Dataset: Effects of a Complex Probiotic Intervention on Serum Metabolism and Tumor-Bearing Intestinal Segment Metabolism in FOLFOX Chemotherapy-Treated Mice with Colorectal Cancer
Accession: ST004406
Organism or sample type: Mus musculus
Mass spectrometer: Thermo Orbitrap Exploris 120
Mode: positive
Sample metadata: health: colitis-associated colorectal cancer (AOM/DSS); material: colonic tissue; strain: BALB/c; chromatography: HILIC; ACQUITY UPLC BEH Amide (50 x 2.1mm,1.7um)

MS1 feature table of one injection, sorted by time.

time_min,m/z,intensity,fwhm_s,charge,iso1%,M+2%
3.17,146.027,1.3e5,3,-,-,-
3.18,259.140,2.6e5,4,-,-,-
3.18,186.112,2.4e5,5,-,-,-
3.18,317.819,1.9e5,10,-,-,-
3.18,296.832,1.1e5,9,-,-,-
3.19,196.096,4.9e5,3,-,-,-
3.19,162.899,4.4e5,19,-,-,-
3.19,302.218,1.6e5,4,-,-,-
3.19,369.987,1.5e5,7,-,-,-
3.19,202.118,1.1e5,13,-,-,-
3.20,245.106,1.6e6,4,-,-,-
3.20,127.123,6.2e5,15,-,-,-
3.20,184.090,3.0e5,4,-,-,-
3.20,283.062,3.0e5,4,-,-,-
3.20,212.852,1.7e5,10,-,-,-
3.20,201.117,1.6e5,3,-,-,-
3.20,194.117,1.6e5,9,-,-,-
3.20,195.076,1.5e5,3,-,-,-
3.20,142.086,1.3e5,17,-,-,-
3.22,143.081,1.9e6,4,1,6,-
3.22,72.081,1.7e6,11,-,-,-
3.22,75.055,9.0e5,15,-,-,-
3.22,172.071,3.5e5,4,-,-,-
3.22,276.064,3.4e5,7,-,-,-
3.22,199.119,2.4e5,5,-,-,-
3.22,157.097,1.8e5,8,-,-,-
3.22,88.087,1.6e5,15,-,-,-
3.22,240.866,1.5e5,8,-,-,-
3.22,174.112,1.3e5,16,-,-,-
3.22,261.853,1.1e5,8,-,-,-
3.22,144.102,1.1e5,3,-,-,-
3.23,104.070,1.0e6,7,-,-,-
3.23,317.193,4.1e5,9,1,14,-
3.23,332.031,4.1e5,7,-,-,-
3.23,207.097,4.0e5,4,-,-,-
3.23,277.048,2.3e5,7,-,-,-
3.23,120.097,2.1e5,4,-,-,-
3.23,259.038,2.0e5,8,-,-,-
3.23,89.071,1.8e5,14,-,-,-
3.23,179.907,1.8e5,7,-,-,-
3.23,329.182,1.6e5,3,-,-,-
3.23,101.071,1.4e5,15,-,-,-
3.23,100.075,1.2e5,13,-,-,-
3.23,458.932,1.1e5,8,-,-,-
3.24,147.076,1.6e6,4,1,4,4
3.24,74.096,1.2e6,15,1,6,-
3.24,271.912,1.1e6,3,-,-,-
3.24,97.076,6.6e5,15,-,-,-
3.24,255.938,5.2e5,4,-,-,-
3.24,309.868,4.3e5,3,-,-,-
3.24,293.894,3.7e5,2,-,-,-
3.24,230.186,3.6e5,5,-,-,-
3.24,129.113,3.2e5,16,-,-,-
3.24,216.123,2.8e5,3,-,-,-
3.24,160.108,2.8e5,5,-,-,-
3.24,111.091,1.7e5,15,-,-,-
3.24,222.988,1.5e5,3,-,-,-
3.24,129.138,1.5e5,16,-,-,-
3.24,245.160,1.5e5,5,-,-,-
3.24,245.149,1.3e5,8,-,-,-
3.24,141.138,1.2e5,15,-,-,-
3.24,170.129,1.2e5,16,-,-,-
3.24,128.143,1.0e5,13,-,-,-
3.25,112.087,1.1e6,16,1,7,-
3.25,144.982,6.8e5,9,-,-,-
3.25,84.081,4.8e5,15,-,-,-
3.25,88.112,4.4e5,14,-,-,-
3.25,146.980,3.5e5,9,-,-,-
3.25,152.070,3.4e5,13,-,-,-
3.25,140.118,2.8e5,11,-,-,-
3.25,282.839,2.6e5,8,-,-,-
3.25,136.062,2.4e5,10,-,-,-
3.25,109.076,2.3e5,6,-,-,-
3.25,88.076,2.1e5,9,-,-,-
3.25,179.118,2.1e5,15,-,-,-
3.25,111.055,1.8e5,14,-,-,-
3.25,130.159,1.7e5,15,-,-,-
3.25,125.071,1.4e5,13,-,-,-
3.25,174.160,1.3e5,17,-,-,-
3.25,87.055,1.3e5,14,-,-,-
3.25,165.102,1.3e5,13,-,-,-
3.25,159.162,1.1e5,15,-,-,-
3.26,148.097,1.2e6,8,-,-,-
3.26,360.955,2.8e5,8,-,-,-
3.26,129.066,2.7e5,5,-,-,-
3.26,262.977,2.6e5,6,-,-,-
3.26,102.127,2.3e5,17,-,-,-
3.26,198.123,2.2e5,11,-,-,-
3.26,129.102,1.8e5,19,-,-,-
3.26,315.177,1.5e5,3,-,-,-
3.26,74.060,1.5e5,14,-,-,-
3.26,170.117,1.2e5,11,-,-,-
3.28,173.103,1.3e6,6,1,7,-
3.28,258.145,3.8e5,3,-,-,-
3.28,182.092,2.8e5,4,-,-,-
3.28,123.941,2.8e5,5,-,-,-
3.28,106.086,2.5e5,10,-,-,-
3.28,215.139,2.1e5,12,-,-,-
3.28,200.894,1.9e5,6,-,-,-
3.28,206.152,1.8e5,11,-,-,-
3.28,182.081,1.4e5,10,-,-,-
3.28,120.081,1.4e5,9,-,-,-
3.28,407.228,1.4e5,3,-,-,-
3.28,314.171,1.3e5,4,-,-,-
3.28,292.175,1.2e5,3,-,-,-
3.28,226.180,1.2e5,7,-,-,-
3.28,117.066,1.1e5,10,-,-,-
3.29,89.107,2.0e6,10,1,4,-
3.29,114.066,1.9e6,18,-,-,-
3.29,78.956,6.8e5,9,-,-,-
3.29,86.096,6.4e5,5,-,-,-
3.29,128.070,6.0e5,6,-,-,-
3.29,203.150,5.0e5,4,-,-,-
3.29,206.102,4.6e5,4,-,-,-
3.29,276.166,4.4e5,3,-,-,-
3.29,288.203,4.3e5,4,-,-,-
3.29,128.952,3.9e5,3,-,-,-
3.29,213.123,3.7e5,6,-,-,-
3.29,156.077,3.4e5,6,-,-,-
3.29,103.123,3.4e5,3,-,-,-
3.29,177.087,3.3e5,3,-,-,-
3.29,122.081,3.2e5,11,-,-,-
3.29,103.050,3.1e5,4,-,-,-
3.29,142.134,3.1e5,9,-,-,-
3.29,117.102,2.8e5,13,-,-,-
3.29,86.060,2.2e5,5,-,-,-
3.29,163.050,2.2e5,8,-,-,-
3.29,125.107,2.1e5,15,-,-,-
3.29,147.113,2.0e5,11,-,-,-
3.29,258.110,2.0e5,3,-,-,-
3.29,216.134,1.9e5,10,-,-,-
3.29,165.065,1.9e5,9,-,-,-
3.29,228.195,1.7e5,6,-,-,-
3.29,145.133,1.5e5,9,-,-,-
3.29,310.176,1.5e5,6,-,-,-
3.29,197.139,1.5e5,8,-,-,-
3.29,298.187,1.4e5,3,-,-,-
3.29,178.107,1.2e5,6,-,-,-
3.29,316.057,1.1e5,6,-,-,-
3.30,247.057,1.8e6,2,-,-,-
3.30,144.927,1.7e6,4,-,-,-
3.30,157.083,7.6e5,3,-,-,-
3.30,232.165,6.5e5,3,-,-,-
3.30,322.187,5.1e5,2,-,-,-
3.30,184.920,4.7e5,3,-,-,-
3.30,188.128,3.7e5,3,-,-,-
3.30,227.114,3.4e5,3,-,-,-
3.30,203.139,3.2e5,3,-,-,-
3.30,180.978,1.8e5,8,-,-,-
3.30,159.113,1.3e5,9,-,-,-
3.30,189.159,1.2e5,3,-,-,-
3.30,131.081,1.1e5,8,-,-,-
3.30,357.224,1.0e5,4,-,-,-
3.30,184.073,1.0e5,13,-,-,-
3.31,116.082,1.4e6,7,-,-,-
3.31,269.039,1.4e6,3,-,-,-
3.31,291.021,1.3e6,3,-,-,-
3.31,345.947,1.0e6,3,-,-,-
3.31,250.892,8.6e5,4,-,-,-
3.31,290.884,8.4e5,3,-,-,-
3.31,321.986,5.5e5,3,-,-,-
3.31,385.940,5.4e5,2,-,-,-
3.31,361.979,5.2e5,3,-,-,-
3.31,216.022,4.1e5,5,-,-,-
3.31,332.895,3.9e5,14,-,-,-
3.31,451.911,3.8e5,3,-,-,-
3.31,144.048,2.9e5,5,-,-,-
3.31,266.923,2.5e5,5,-,-,-
3.31,164.930,1.6e5,5,-,-,-
3.31,348.926,1.3e5,5,-,-,-
3.31,155.081,1.2e5,9,-,-,-
3.31,205.118,1.1e5,8,-,-,-
3.32,247.004,5.8e5,22,-,-,-
3.33,134.019,1.1e6,5,-,-,-
3.33,460.924,5.3e5,6,-,-,-
3.33,931.880,3.0e5,3,-,-,-
3.33,120.966,2.4e5,5,-,-,-
3.33,308.933,2.4e5,3,-,-,-
3.33,1015.862,1.8e5,3,-,-,-
3.33,135.003,1.4e5,3,-,-,-
3.33,972.306,1.4e5,3,-,-,-
3.33,577.914,1.1e5,3,-,-,-
3.33,393.035,1.1e5,3,-,-,-
3.34,298.036,2.0e6,3,-,-,-
3.34,480.927,1.7e6,3,-,-,-
3.34,438.916,1.6e6,7,-,-,-
3.34,438.179,1.5e6,3,-,-,-
3.34,340.046,1.4e6,3,-,-,-
3.34,329.092,1.3e6,3,-,-,-
3.34,414.955,1.2e6,3,-,-,-
3.34,538.968,1.1e6,3,-,-,-
3.34,449.969,9.9e5,3,-,-,-
3.34,404.001,9.4e5,3,-,-,-
3.34,504.888,9.3e5,6,-,-,-
3.34,493.933,9.3e5,3,-,-,-
3.34,462.877,9.3e5,9,-,-,-
3.34,496.958,8.7e5,3,-,-,-
3.34,515.007,8.4e5,3,-,-,-
3.34,469.972,8.0e5,3,-,-,-
3.34,376.942,7.7e5,5,-,-,-
3.34,595.952,7.6e5,3,-,-,-
3.34,427.962,7.6e5,3,-,-,-
3.34,471.951,7.5e5,3,-,-,-
3.34,365.987,7.1e5,3,-,-,-
3.34,144.985,7.0e5,4,-,-,-
3.34,562.930,7.0e5,3,-,-,-
3.34,528.849,6.7e5,9,-,-,-
3.34,511.970,6.6e5,5,-,-,-
3.34,533.951,6.6e5,4,-,-,-
3.34,158.030,6.4e5,3,-,-,-
3.34,446.011,6.1e5,3,-,-,-
3.34,170.032,6.1e5,3,-,-,-
3.34,329.007,6.1e5,18,-,-,-
3.34,458.945,5.9e5,3,-,-,-
3.34,520.919,5.7e5,4,-,-,-
3.34,275.160,5.6e5,3,-,-,-
3.34,679.934,5.4e5,4,-,-,-
3.34,435.056,5.4e5,3,-,-,-
3.34,155.056,5.3e5,3,-,-,-
3.34,785.898,5.2e5,3,-,-,-
3.34,540.948,5.1e5,3,-,-,-
3.34,573.970,4.6e5,3,-,-,-
3.34,146.019,4.5e5,7,-,-,-
3.34,617.934,4.4e5,4,-,-,-
3.34,522.924,4.3e5,5,-,-,-
3.34,298.025,4.3e5,3,-,-,-
3.34,701.915,4.1e5,3,-,-,-
3.34,763.916,4.1e5,3,-,-,-
3.34,509.964,4.0e5,3,-,-,-
3.34,482.906,4.0e5,4,-,-,-
3.34,566.888,4.0e5,7,-,-,-
3.34,551.975,3.9e5,3,-,-,-
3.34,586.890,3.8e5,7,-,-,-
3.34,542.926,3.7e5,3,-,-,-
3.34,555.934,3.7e5,3,-,-,-
3.34,137.051,3.7e5,3,-,-,-
3.34,294.939,3.6e5,7,-,-,-
3.34,564.909,3.6e5,3,-,-,-
3.34,648.891,3.6e5,7,-,-,-
3.34,202.969,3.5e5,5,-,-,-
3.34,198.022,3.5e5,3,-,-,-
3.34,626.909,3.4e5,3,-,-,-
3.34,575.936,3.4e5,3,-,-,-
3.34,639.916,3.4e5,3,-,-,-
3.34,620.971,3.4e5,2,-,-,-
3.34,531.972,3.4e5,3,-,-,-
3.34,518.966,3.2e5,3,-,-,-
3.34,344.984,3.2e5,11,-,-,-
3.34,533.925,3.0e5,3,-,-,-
3.34,520.944,2.9e5,7,-,-,-
3.34,426.987,2.8e5,11,-,-,-
3.34,270.977,2.8e5,3,-,-,-
3.34,953.861,2.7e5,4,-,-,-
3.34,122.071,2.7e5,5,-,-,-
3.34,378.921,2.7e5,4,-,-,-
3.34,624.929,2.6e5,4,-,-,-
3.34,847.897,2.6e5,3,-,-,-
3.34,427.987,2.5e5,3,-,-,-
3.34,723.897,2.5e5,4,-,-,-
3.34,578.961,2.3e5,3,-,-,-
3.34,106.971,2.2e5,4,-,-,-
3.34,72.056,2.2e5,4,-,-,-
3.34,646.911,2.1e5,3,-,-,-
3.34,732.874,2.1e5,3,-,-,-
3.34,593.972,2.1e5,3,-,-,-
3.34,699.936,2.0e5,3,-,-,-
3.34,783.919,2.0e5,5,-,-,-
3.34,661.896,2.0e5,3,-,-,-
3.34,670.872,1.9e5,7,-,-,-
3.34,888.327,1.8e5,3,-,-,-
3.34,710.891,1.8e5,3,-,-,-
3.34,807.878,1.7e5,3,-,-,-
3.34,877.335,1.7e5,3,-,-,-
3.34,254.982,1.6e5,3,-,-,-
3.34,761.936,1.5e5,3,-,-,-
3.34,696.814,1.5e5,3,-,-,-
3.34,741.932,1.4e5,3,-,-,-
3.34,272.956,1.4e5,3,-,-,-
3.34,1037.842,1.4e5,3,-,-,-
3.34,115.050,1.0e5,3,-,-,-
3.36,400.903,1.7e6,9,-,-,-
3.36,132.068,1.4e6,5,-,-,-
3.36,132.086,9.3e5,6,-,-,-
3.36,462.903,7.3e5,9,-,-,-
3.36,132.115,5.6e5,4,-,-,-
3.36,506.867,5.5e5,9,-,-,-
3.36,132.093,5.4e5,3,-,-,-
3.36,380.899,4.7e5,9,-,-,-
3.36,208.938,4.5e5,7,-,-,-
3.36,590.849,4.4e5,9,-,-,-
3.36,544.906,4.2e5,7,-,-,-
3.36,628.889,3.3e5,9,-,-,-
3.36,87.080,2.0e5,3,-,-,-
3.36,242.961,1.7e5,4,-,-,-
3.36,717.827,1.4e5,4,-,-,-
3.36,493.013,1.3e5,4,-,-,-
3.37,318.900,1.9e6,8,-,-,-
3.37,508.846,9.7e5,9,-,-,-
3.37,484.885,7.4e5,9,-,-,-
3.37,296.918,6.4e5,7,-,-,-
3.37,524.904,6.0e5,9,-,-,-
3.37,132.062,5.8e5,2,-,-,-
3.37,530.828,5.3e5,8,-,-,-
3.37,411.010,3.7e5,16,-,-,-
3.37,164.029,3.0e5,18,-,-,-
3.37,198.069,2.4e5,4,-,-,-
3.37,780.799,1.3e5,3,-,-,-
3.38,446.846,1.7e6,9,-,-,-
3.38,526.883,1.3e6,8,-,-,-
3.38,654.829,1.2e6,9,-,-,-
3.38,592.828,7.7e5,9,-,-,-
3.38,676.811,7.5e5,9,1,31,-
3.38,486.839,6.5e5,9,-,-,-
3.38,800.810,6.1e5,7,-,-,-
3.38,906.775,5.8e5,7,-,-,-
3.38,630.868,5.3e5,9,-,-,-
3.38,760.793,3.8e5,8,-,-,-
3.38,882.814,3.6e5,8,-,-,-
3.38,636.792,2.5e5,8,-,-,-
3.38,1074.738,2.5e5,3,-,-,-
3.39,424.864,2.0e6,9,-,-,-
3.39,486.864,1.7e6,9,-,-,-
3.39,570.847,1.7e6,8,1,16,-
3.39,548.865,1.3e6,8,-,-,-
3.39,632.847,1.2e6,9,1,23,-
3.39,464.882,9.9e5,9,-,-,-
3.39,546.886,7.8e5,8,-,-,-
3.39,694.847,6.1e5,5,-,-,-
3.39,614.811,6.0e5,5,-,-,-
3.39,884.793,5.8e5,8,-,-,-
3.39,968.776,5.8e5,5,-,-,-
3.39,822.793,5.6e5,7,-,-,-
3.39,738.810,5.5e5,7,-,-,-
3.39,652.849,5.5e5,9,-,-,-
3.39,568.867,5.3e5,8,-,-,-
3.39,798.831,4.7e5,5,-,-,-
3.39,552.810,4.4e5,9,-,-,-
3.39,588.870,3.6e5,9,-,-,-
3.39,758.814,3.5e5,6,-,-,-
3.39,782.774,3.4e5,8,-,-,-
3.39,608.886,3.3e5,7,-,-,-
3.39,650.871,3.2e5,9,-,-,-
3.39,778.828,3.1e5,6,-,-,-
3.39,990.756,3.0e5,5,-,-,-
3.39,714.849,2.5e5,8,-,-,-
3.39,1136.739,2.5e5,5,-,-,-
3.39,277.006,2.4e5,5,-,-,-
3.39,954.681,2.0e5,5,-,-,-
3.39,880.834,1.6e5,9,-,-,-
3.40,716.829,9.4e5,7,-,-,-
3.40,252.928,5.3e5,8,-,-,-
3.40,262.981,5.2e5,21,-,-,-
3.40,610.863,4.2e5,5,-,-,-
3.40,358.892,3.8e5,5,-,-,-
3.40,544.880,3.3e5,8,-,-,-
3.40,276.914,3.2e5,8,-,-,-
3.40,720.774,2.8e5,7,-,-,-
3.40,736.832,2.7e5,8,-,-,-
3.40,979.765,2.4e5,4,-,-,-
3.40,904.795,2.3e5,7,-,-,-
3.40,692.867,2.3e5,7,-,-,-
3.40,928.756,2.3e5,7,-,-,-
3.40,917.766,2.2e5,5,-,-,-
3.40,1134.761,2.1e5,4,-,-,-
3.40,820.815,1.8e5,7,-,-,-
3.40,658.775,1.6e5,7,-,-,-
3.40,634.813,1.6e5,7,-,-,-
3.41,203.139,5.0e5,3,-,-,-
3.41,1052.757,3.9e5,6,1,44,-
3.41,674.832,3.5e5,8,-,-,-
3.41,438.858,2.8e5,7,-,-,-
3.41,966.795,2.7e5,7,-,-,-
3.41,396.849,2.6e5,6,-,-,-
3.41,655.827,2.5e5,9,-,-,-
3.41,796.852,2.3e5,8,-,-,-
3.41,125.021,2.0e5,3,-,-,-
3.41,864.782,2.0e5,6,-,-,-
3.41,507.863,1.9e5,7,-,-,-
3.41,712.870,1.8e5,7,-,-,-
3.41,612.830,1.7e5,8,-,-,-
3.41,907.774,1.5e5,5,-,-,-
3.42,698.794,4.9e5,8,-,-,-
3.42,356.856,4.7e5,11,-,-,-
3.42,549.862,2.7e5,5,-,-,-
3.42,734.852,2.6e5,8,-,-,-
3.42,274.936,2.4e5,8,-,-,-
3.43,204.123,1.2e6,4,-,-,-
3.43,319.895,1.2e6,11,-,-,-
3.43,425.859,4.7e5,10,-,-,-
3.43,335.926,4.6e5,11,-,-,-
3.43,441.891,2.2e5,9,-,-,-
3.43,527.880,2.0e5,6,-,-,-
3.43,672.852,2.0e5,7,-,-,-
3.43,487.862,1.9e5,10,-,-,-
3.43,403.877,1.8e5,13,-,-,-
3.43,465.853,1.7e5,5,-,-,-
3.43,418.856,1.5e5,3,-,-,-
3.44,359.888,5.7e5,9,-,-,-
3.44,205.118,2.8e5,7,-,-,-
3.44,401.898,2.7e5,13,-,-,-
